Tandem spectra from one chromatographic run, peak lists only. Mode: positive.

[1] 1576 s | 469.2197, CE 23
133.949 190
155.805 194
188.241 202
436.246 182
469.220 999

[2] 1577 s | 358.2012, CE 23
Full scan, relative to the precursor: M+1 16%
155.139 503
228.965 999
276.229 494

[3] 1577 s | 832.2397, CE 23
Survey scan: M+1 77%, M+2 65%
121.938 111
141.079 93
202.090 170
218.862 100
221.085 149
225.989 112
239.095 110
281.053 139
299.063 439
355.070 999
359.029 128
415.005 101
415.036 211
429.090 264
468.900 100
720.202 122
754.055 109

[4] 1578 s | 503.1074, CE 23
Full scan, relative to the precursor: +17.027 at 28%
149.045 454
207.769 287
233.073 288
266.150 318
281.052 361
299.062 999
314.946 321
415.036 891
467.491 320

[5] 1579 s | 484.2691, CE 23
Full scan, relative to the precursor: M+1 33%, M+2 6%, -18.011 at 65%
69.021 229
202.089 481
228.969 267
266.261 224
303.101 227
405.859 245
484.275 999

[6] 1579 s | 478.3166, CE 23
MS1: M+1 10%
81.975 929
127.959 899
133.172 923
190.921 932
353.858 999
412.050 995

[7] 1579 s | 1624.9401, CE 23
212.668 909
240.928 821
465.867 814
511.904 841
535.884 849
555.921 841
667.209 999
671.013 862
734.371 893
737.239 886
984.079 776

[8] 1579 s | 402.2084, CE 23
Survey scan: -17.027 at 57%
189.910 904
201.997 850
206.262 957
239.955 880
286.806 999
369.988 899

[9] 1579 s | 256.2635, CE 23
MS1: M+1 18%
256.184 9
256.263 999

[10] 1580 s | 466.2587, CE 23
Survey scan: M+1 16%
68.900 824
131.985 682
228.967 999
369.670 789
377.401 854

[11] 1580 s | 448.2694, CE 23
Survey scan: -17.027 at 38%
62.500 679
75.592 792
104.248 792
106.829 999
112.469 858
158.555 997
217.666 768
231.402 795
375.264 879
426.993 761

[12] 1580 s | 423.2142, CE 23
65.075 954
116.910 997
152.901 771
165.868 950
225.837 792
300.055 999
333.224 872
346.818 982

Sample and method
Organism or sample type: Homo sapiens
Instrument: Thermo Orbitrap Exploris 240
Study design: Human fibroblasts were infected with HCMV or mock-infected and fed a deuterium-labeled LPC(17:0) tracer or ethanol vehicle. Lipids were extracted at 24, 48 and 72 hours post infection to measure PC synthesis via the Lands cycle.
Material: cultured fibroblast cells
Strain: HFF-hTERT fibroblasts
Treatment: HCMV infection (TB40/E-GFP)
Time: 48 hours post infection
Project: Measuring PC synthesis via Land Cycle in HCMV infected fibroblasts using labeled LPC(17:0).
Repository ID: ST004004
